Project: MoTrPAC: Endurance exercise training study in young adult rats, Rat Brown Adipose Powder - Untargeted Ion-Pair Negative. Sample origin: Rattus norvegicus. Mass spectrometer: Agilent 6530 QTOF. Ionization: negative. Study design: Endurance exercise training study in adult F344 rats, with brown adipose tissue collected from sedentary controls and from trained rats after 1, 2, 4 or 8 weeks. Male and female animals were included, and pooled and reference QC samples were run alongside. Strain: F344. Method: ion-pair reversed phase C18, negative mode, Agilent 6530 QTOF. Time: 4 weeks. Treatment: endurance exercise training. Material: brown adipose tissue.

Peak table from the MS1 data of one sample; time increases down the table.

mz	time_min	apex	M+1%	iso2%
62.227	8.53	2.8e3	-	-
63.294	8.53	2.7e3	-	-
61.537	8.53	2.6e3	-	-
89.837	8.53	2.6e3	-	-
91.700	8.53	2.5e3	-	-
102.238	8.53	2.5e3	-	-
63.400	8.53	2.4e3	-	-
91.794	8.53	2.4e3	-	-
81.872	8.53	2.3e3	-	-
91.888	8.53	2.3e3	-	-
80.684	8.53	2.3e3	-	-
100.935	8.53	2.2e3	-	-
1054.201	8.53	2.2e3	-	-
59.960	8.55	1.0e4	-	-
437.215	8.55	1.0e4	26	-
793.045	8.55	7.9e3	-	-
59.909	8.55	5.4e3	-	-
60.010	8.55	5.3e3	-	-
443.986	8.55	5.1e3	-	-
60.117	8.55	4.7e3	-	-
300.107	8.55	4.4e3	-	-
79.268	8.55	4.1e3	-	-
61.115	8.55	4.1e3	-	-
89.745	8.55	4.0e3	-	-
63.455	8.55	3.9e3	-	-
61.010	8.55	3.7e3	-	-
59.854	8.55	3.6e3	-	-
62.334	8.55	3.2e3	-	-
79.150	8.55	3.1e3	-	-
89.650	8.55	3.0e3	-	-
100.809	8.55	2.9e3	-	-
100.679	8.55	2.9e3	-	-
61.777	8.55	2.7e3	-	-
63.373	8.55	2.6e3	-	-
79.386	8.55	2.6e3	-	-
61.856	8.55	2.5e3	-	-
518.069	8.55	2.5e3	-	-
62.175	8.55	2.4e3	-	-
81.812	8.55	2.2e3	-	-
368.038	8.56	8.5e3	17	-
303.081	8.56	8.3e3	-	-
885.625	8.56	4.5e3	94	-
1140.107	8.56	4.3e3	42	30
1160.141	8.56	3.4e3	50	-
1060.159	8.56	3.2e3	-	-
666.110	8.56	2.7e3	-	-
65.234	8.56	2.6e3	-	-
1081.642	8.56	2.5e3	-	-
466.012	8.56	2.5e3	-	-
712.093	8.56	2.3e3	-	-
722.195	8.58	6.0e3	32	-
325.108	8.58	6.0e3	-	-
507.019	8.58	5.2e3	-	-
731.077	8.58	4.7e3	37	-
899.624	8.58	3.8e3	-	-
1074.159	8.58	2.6e3	-	-
1162.090	8.58	2.4e3	-	-
606.085	8.58	2.3e3	-	-
794.060	8.60	8.9e3	-	-
513.036	8.60	7.5e3	18	-
510.062	8.60	6.6e3	22	-
509.994	8.60	5.2e3	-	-
1163.103	8.60	4.8e3	48	-
813.074	8.60	4.7e3	-	-
1100.115	8.60	4.2e3	49	-
815.027	8.60	3.6e3	-	-
529.003	8.60	3.2e3	-	-
375.133	8.60	2.9e3	-	-
438.127	8.61	7.4e3	26	-
450.041	8.61	6.1e3	-	-
1169.123	8.61	4.8e3	46	-
526.028	8.61	4.5e3	-	-
816.045	8.61	4.1e3	-	-
453.016	8.61	2.6e3	-	-
532.044	8.61	2.6e3	-	-
530.960	8.61	2.5e3	-	-
656.176	8.63	7.8e3	28	-
879.040	8.63	3.1e3	40	-
1011.310	8.63	2.8e3	55	-
535.019	8.63	2.8e3	-	-
394.091	8.65	6.3e3	15	-
885.056	8.65	4.2e3	41	-
594.973	8.65	2.8e3	-	-
970.033	8.65	2.4e3	27	-
516.011	8.66	1.2e4	16	-
855.226	8.68	7.6e3	33	13
600.989	8.73	4.6e3	18	-
869.213	8.76	5.0e3	38	-
330.060	8.78	4.6e3	-	-
299.006	8.78	4.1e3	-	-
130.945	8.83	4.0e3	-	-
222.952	8.83	3.3e3	-	-
254.982	8.83	2.3e3	-	-
219.978	8.84	6.0e3	-	-
390.134	8.84	3.0e3	-	-
685.966	8.84	2.9e3	-	-
234.976	8.84	2.8e3	-	-
383.984	8.84	2.7e3	-	-
217.003	8.86	8.1e3	-	-
381.010	8.86	3.4e3	-	-
